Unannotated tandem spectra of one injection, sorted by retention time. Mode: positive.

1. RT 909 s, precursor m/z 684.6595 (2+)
648.636 100
383.389 85
385.328 83
382.388 78
100.112 75
384.326 70
105.070 42
384.393 38
131.086 31
101.115 28
402.355 27
381.386 22
458.224 17
117.140 16
646.633 15
117.070 15
241.300 14
300.907 14

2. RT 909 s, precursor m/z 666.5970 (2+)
100.112 100
648.648 83
384.403 80
382.389 60
383.399 59
381.383 38
367.375 23
101.115 21
117.138 21
365.360 20
385.327 17
105.070 15
452.556 13
346.282 12
224.869 12
197.248 11
246.958 11
289.896 11

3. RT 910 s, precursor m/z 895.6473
195.036 100
116.968 41
453.116 8
469.795 7
91.999 7
250.852 7
69.888 6

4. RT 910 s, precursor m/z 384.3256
73.028 100
384.322 78
357.384 68
59.049 65
57.070 58

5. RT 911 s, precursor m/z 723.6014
723.599 100
59.049 5
619.149 4
684.191 4
473.728 4
272.181 4
591.273 4
108.081 4
88.896 4
180.183 4
225.099 3
91.998 3
197.198 3
187.963 3
89.121 3
57.971 3

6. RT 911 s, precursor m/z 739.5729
433.147 100
480.664 100
156.033 87
59.061 83

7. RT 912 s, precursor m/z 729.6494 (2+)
384.326 100
412.357 79
105.070 43
429.382 40
131.085 38
401.352 37
117.070 28
383.331 14
145.101 13
385.329 12
355.297 11
122.096 10
201.163 6
91.998 6
693.638 6
187.148 6
173.132 6
710.557 5

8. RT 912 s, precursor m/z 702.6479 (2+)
385.329 100
384.326 78
402.356 44
401.352 36
105.070 33
131.085 23
117.070 19
358.310 15
356.302 14
355.299 14
666.600 12
145.101 8
122.096 6
132.089 6
106.073 6
367.299 5
375.337 5
173.132 4

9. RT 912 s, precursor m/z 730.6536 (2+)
386.341 100
384.326 67
105.070 46
401.352 31
403.368 21
131.086 11
667.615 9
117.070 8
385.329 8
122.096 7
355.299 6
145.101 6
413.360 5
402.354 4
367.300 4
412.357 3
201.163 3
59.049 3

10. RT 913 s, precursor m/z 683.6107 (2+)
647.635 100
382.387 99
383.390 72
100.112 62
384.326 50
381.383 49
365.361 24
101.115 22
366.363 17
105.070 15
401.352 13
117.139 13
131.086 12
364.357 11
355.299 8
117.070 7
95.085 4
145.101 4

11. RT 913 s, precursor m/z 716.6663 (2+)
386.341 100
384.327 75
105.070 73
358.308 35
401.352 30
403.365 19
117.070 19
355.298 18
345.769 17
122.969 16
203.796 16
122.097 16
270.578 15
171.799 14
215.678 14
181.855 14
174.601 13
55.207 12

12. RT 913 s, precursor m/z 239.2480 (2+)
239.248 100
157.170 10
89.060 6
174.591 3
183.216 2
99.831 2
103.030 2
124.843 2
60.904 2
54.530 2

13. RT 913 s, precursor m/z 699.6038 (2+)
384.324 100
105.070 58
401.352 45
382.310 42
399.337 34
131.086 30
417.347 18
400.319 13
184.075 12
272.644 12
299.756 12
207.377 12
182.768 12
91.785 11
174.438 11
253.936 11
134.345 11
68.907 9

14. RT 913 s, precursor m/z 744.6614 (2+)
384.326 100
105.070 49
401.352 43
386.343 40
399.336 34
382.309 28
663.581 21
417.346 14
355.298 13
91.991 13
117.070 12
122.096 12
131.085 12
356.005 9
403.368 9
355.797 9
83.687 8
289.833 8

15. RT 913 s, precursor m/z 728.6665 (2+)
384.325 100
401.355 45
105.070 23
131.085 21
91.991 21
382.386 16
647.633 14
652.189 12
491.706 12
689.343 12
355.299 11
609.091 11
520.338 11
117.070 10
245.331 10
60.310 9
73.376 9
58.192 9

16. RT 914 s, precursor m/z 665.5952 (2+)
381.383 100
100.112 100
383.399 88
647.644 66
364.356 22
366.372 18
384.325 17
117.139 15
91.998 8
83.085 6
105.070 6
59.049 5
383.350 5
355.303 5
131.085 5
117.070 4
583.229 4
280.143 4

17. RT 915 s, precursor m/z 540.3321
91.998 100
143.870 52
489.375 50
433.842 50
438.834 48

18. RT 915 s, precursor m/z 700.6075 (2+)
105.070 100
384.326 80
664.589 61
385.329 52
698.086 46
510.580 45
388.848 36
104.941 36
172.179 36
229.350 35
117.070 35
163.860 34
108.039 34
181.027 33
104.823 33
128.481 32
54.097 30
59.652 28

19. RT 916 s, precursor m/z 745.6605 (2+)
384.325 100
401.353 60
105.070 42
385.329 34
387.344 22
131.085 20
386.342 17
402.355 16
665.591 14
122.096 14
117.070 13
664.579 13
355.300 12
390.754 11
171.353 11
91.998 10
219.554 9
88.730 9

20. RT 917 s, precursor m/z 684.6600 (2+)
385.329 100
648.642 96
383.388 75
382.385 73
384.325 63
100.112 44
105.070 32
381.382 32
101.116 27
131.086 22
365.360 20
117.069 20
402.354 19
384.390 18
401.350 18
366.364 17
106.073 14
222.592 13

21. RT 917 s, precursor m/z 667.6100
386.340 100
105.070 94
100.112 82
649.648 43
381.384 41
460.872 38
299.977 37
485.176 35
382.387 35
91.998 35
603.055 35
355.754 34
463.548 31
215.211 29
60.969 26
60.965 25

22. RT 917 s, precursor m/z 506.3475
356.017 100
202.239 99
173.036 97
108.870 89
89.029 79
72.096 78
104.031 77
88.902 73

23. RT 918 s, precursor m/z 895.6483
195.036 100
116.968 36
809.663 8
328.223 7
351.695 6
313.275 6
384.324 6
342.079 6
534.653 6
396.938 5
212.259 5
120.831 5

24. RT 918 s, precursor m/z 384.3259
103.075 100
73.028 66
59.049 51
227.127 44
136.932 42
109.848 41
60.038 38
57.070 37
50.907 32

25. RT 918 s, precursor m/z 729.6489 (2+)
384.325 100
412.356 83
105.070 50
401.352 43
131.085 37
429.382 34
117.070 27
385.330 16
355.299 16
145.101 13
383.330 9
384.373 9
693.631 7
402.355 7
122.096 7
187.148 6
87.666 6
104.265 5

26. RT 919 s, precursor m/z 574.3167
87.374 100
68.161 97
63.561 91
68.094 85
82.010 82
82.345 77

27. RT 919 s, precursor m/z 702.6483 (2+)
385.329 100
384.326 85
402.355 49
105.070 40
401.352 35
131.085 25
117.070 18
358.310 16
355.299 16
356.302 16
666.601 13
145.101 8
132.089 8
122.096 7
367.299 6
106.073 6
368.302 6
375.335 4

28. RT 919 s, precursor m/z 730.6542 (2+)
386.341 100
384.326 60
105.070 41
401.352 27
403.368 24
131.085 11
667.614 9
355.299 8
117.070 7
122.096 7
385.329 5
145.101 5
413.361 4
367.299 3
412.357 3
201.163 2
402.353 2
159.117 2

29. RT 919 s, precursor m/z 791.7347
111.092 100
718.142 5
311.985 5
317.868 5
165.213 4
484.147 4
59.951 4
64.897 3

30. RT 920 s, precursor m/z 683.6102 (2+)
647.635 100
382.386 90
100.112 61
383.390 57
384.326 49
381.384 40
365.360 22
101.115 19
401.350 16
366.363 14
105.070 13
117.139 12
131.085 11
364.356 8
117.070 8
355.299 7
645.626 5
145.101 4

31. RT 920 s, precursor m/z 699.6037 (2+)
384.325 100
105.069 54
401.353 49
382.310 40
399.335 35
117.070 28
131.085 23
417.347 22
122.096 15
145.101 13
355.300 12
505.274 11
213.161 11
296.146 11
498.348 11
133.803 10
207.564 9
132.611 9

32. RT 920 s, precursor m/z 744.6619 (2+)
384.325 100
105.070 78
401.352 54
386.341 37
663.578 34
382.310 31
399.336 29
131.086 24
355.299 17
122.096 17
417.347 16
117.070 14
403.366 12
681.585 12
466.923 10
246.901 10
295.877 10
162.953 9

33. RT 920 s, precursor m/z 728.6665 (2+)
384.326 100
401.351 35
105.070 29
647.637 20
117.070 15
100.112 14
355.301 13
131.085 11
386.344 10
318.817 9
165.719 9
362.716 9
78.503 9
84.544 8
88.922 8
56.734 8
117.421 8
73.296 7

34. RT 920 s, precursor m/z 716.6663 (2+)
386.341 100
105.070 74
384.325 74
358.312 30
401.352 29
403.368 25
117.070 20
131.085 19
401.825 14
224.332 13
65.556 12
317.975 11
86.381 11
174.454 11
88.031 11
97.289 11
68.105 10
61.666 10

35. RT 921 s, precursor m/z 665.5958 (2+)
383.398 100
381.384 94
100.112 93
647.643 63
366.373 25
364.357 21
117.138 18
384.323 16
105.070 9
693.724 5
484.773 4
174.533 4
100.521 4
83.085 4
131.085 4
621.317 4
631.175 4
117.069 4

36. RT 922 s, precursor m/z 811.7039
111.092 100
91.998 6
304.867 4
267.920 4
252.123 3
140.017 3
605.942 3
324.006 3
174.094 3
83.897 3

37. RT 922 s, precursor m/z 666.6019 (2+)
100.112 100
648.646 84
381.383 70
382.385 66
384.402 66
383.402 44
117.139 25
385.326 19
367.376 14
364.355 13
366.371 13
355.365 11
278.083 10
204.149 10
221.876 10
484.515 9
131.085 9
127.001 8

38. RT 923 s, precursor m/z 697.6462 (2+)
100.112 100
381.383 60
379.368 39
643.616 36
661.619 32
397.378 29
484.775 24
164.251 20
358.303 19
295.598 18
146.656 18
94.093 16
71.941 15
62.428 14
61.897 14

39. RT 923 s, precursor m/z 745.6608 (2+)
384.326 100
401.353 67
385.328 40
105.070 38
117.070 23
355.298 19
386.339 18
402.354 18
131.086 17
383.317 14
664.584 14
418.350 14
106.073 12
174.319 12
394.782 12
188.528 11
508.677 11
297.753 11

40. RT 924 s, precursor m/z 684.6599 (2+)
648.638 100
385.329 86
382.387 73
384.327 62
100.112 58
383.389 56
384.392 39
105.070 33
131.085 27
101.115 25
381.381 25
91.998 23
117.070 22
402.354 21
145.101 20
401.353 17
117.138 16
394.023 14

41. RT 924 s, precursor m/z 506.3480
435.972 100
63.986 73
73.959 72

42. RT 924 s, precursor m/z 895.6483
195.036 100
116.968 37
494.334 8
830.991 8
428.748 8
333.285 7
625.086 7
378.917 6
182.025 6

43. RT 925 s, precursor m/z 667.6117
386.340 100
105.070 92
100.112 79
649.644 62
383.394 58
384.323 51
384.402 47
382.386 45
167.188 43
127.836 35
145.029 35
125.970 33

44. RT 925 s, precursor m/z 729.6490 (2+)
384.326 100
412.357 79
105.070 41
401.352 39
429.384 35
131.086 29
117.070 22
385.328 21
355.299 14
145.101 13
383.330 11
201.164 8
693.620 6
159.118 5
230.620 5
455.881 5
286.216 5
121.223 5

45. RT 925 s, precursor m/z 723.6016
723.600 100
696.208 4
597.974 4
59.049 3
696.770 3
215.749 3
641.189 3
352.733 3
101.060 3
93.131 3

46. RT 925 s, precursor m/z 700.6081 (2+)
384.326 100
385.325 58
105.070 57
131.085 32
382.310 29
484.654 26
91.736 23
139.461 23
394.333 23
265.918 23
117.069 21
111.640 21
169.536 21
112.134 20
89.970 19
50.805 17

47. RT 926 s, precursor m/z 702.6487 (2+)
385.329 100
384.326 86
402.355 48
105.070 40
401.352 39
131.085 24
358.310 24
117.070 19
356.302 13
666.602 13
355.299 12
145.101 11
132.089 6
122.096 6
375.336 6
106.073 6
187.148 5
368.302 5

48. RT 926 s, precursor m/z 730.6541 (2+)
386.341 100
384.326 56
105.070 43
401.352 27
403.368 24
131.085 12
667.613 9
355.299 9
117.070 7
122.096 6
385.328 5
413.361 4
145.101 3
367.299 3
412.358 3
187.148 2
201.164 2
159.116 2

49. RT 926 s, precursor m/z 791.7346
111.092 100
665.879 5
319.417 4
157.423 4
261.408 4
154.546 4
128.527 4
103.717 3
55.911 3
56.424 3

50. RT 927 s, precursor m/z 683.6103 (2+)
647.635 100
382.387 86
100.112 67
383.390 66
384.325 57
381.383 44
365.360 20
101.115 19
401.353 18
366.362 16
105.070 13
117.138 13
364.356 12
355.301 11
131.085 10
117.070 7
83.085 6
145.101 5

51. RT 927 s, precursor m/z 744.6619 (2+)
384.326 100
105.070 60
386.341 48
401.356 47
399.337 31
382.310 29
417.348 28
663.579 26
131.085 19
91.992 18
117.070 17
122.097 14
355.301 14
400.320 13
215.306 11
681.593 10
401.398 9
145.101 9

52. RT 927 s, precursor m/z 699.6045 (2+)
384.325 100
105.070 84
399.336 49
401.354 42
382.310 35
417.348 35
122.096 22
484.776 18
440.751 15
407.468 15
131.085 14
63.595 13
250.405 13
79.409 13
297.379 12
214.783 12
88.713 12
59.049 11

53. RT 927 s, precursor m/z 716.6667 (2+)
386.342 100
384.325 61
105.070 59
401.351 30
358.310 24
91.991 20
403.368 16
131.086 16
515.468 12
144.033 11
372.323 11
203.834 11
122.097 11
209.940 10
113.258 9
134.511 9
114.508 9
62.051 8

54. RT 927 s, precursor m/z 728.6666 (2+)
384.325 100
401.352 37
382.386 18
105.070 18
665.598 15
117.070 15
131.086 14
647.634 14
145.101 13
355.301 10
714.995 8
695.934 8
427.414 8
68.109 7
265.641 7
67.929 6
244.445 6
80.471 6

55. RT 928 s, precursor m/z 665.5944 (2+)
100.112 100
381.384 100
383.399 97
647.644 65
364.356 28
366.371 28
117.139 26
384.323 13
105.070 8
91.991 5
131.085 5
83.086 5
117.069 5
313.033 4
483.070 3
110.891 3
112.423 3
208.543 3

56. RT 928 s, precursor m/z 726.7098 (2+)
381.383 100
645.630 78
100.112 35
364.358 24
91.998 7
117.139 7
399.338 6
505.481 5
88.352 4
152.868 4
63.333 4
92.066 4
102.926 4
115.582 4
66.539 3
68.393 3

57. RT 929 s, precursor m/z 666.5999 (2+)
100.112 100
384.403 71
648.651 67
382.387 63
381.384 43
383.400 43
117.138 19
367.376 13
101.115 11
366.372 11
341.797 9
609.351 8
321.337 8
129.395 8
244.295 8
114.876 8
410.293 7
340.287 7

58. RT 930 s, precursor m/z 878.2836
337.353 100
85.074 94
64.959 90
130.915 86

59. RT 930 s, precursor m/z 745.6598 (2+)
384.327 100
401.353 91
385.327 52
105.070 50
131.085 30
665.602 28
117.070 27
355.300 24
386.340 24
402.355 17
664.578 13
122.096 13
222.108 13
190.398 12
114.369 12
75.371 12
400.340 11
439.419 11

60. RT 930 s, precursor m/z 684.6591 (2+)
383.389 100
385.329 99
648.641 97
382.387 81
384.324 68
100.112 67
105.070 50
101.115 33
117.070 30
402.356 28
366.363 24
131.086 23
364.355 21
384.390 19
381.385 19
117.138 18
401.352 17
155.085 15

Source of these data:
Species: Homo sapiens
MS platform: Thermo Q Exactive Orbitrap
Sample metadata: time: 24 hours; material: lung cancer cells; genotype: wild type; strain: A549; method: reversed phase C30, positive mode; sample source: A549 cell line
Data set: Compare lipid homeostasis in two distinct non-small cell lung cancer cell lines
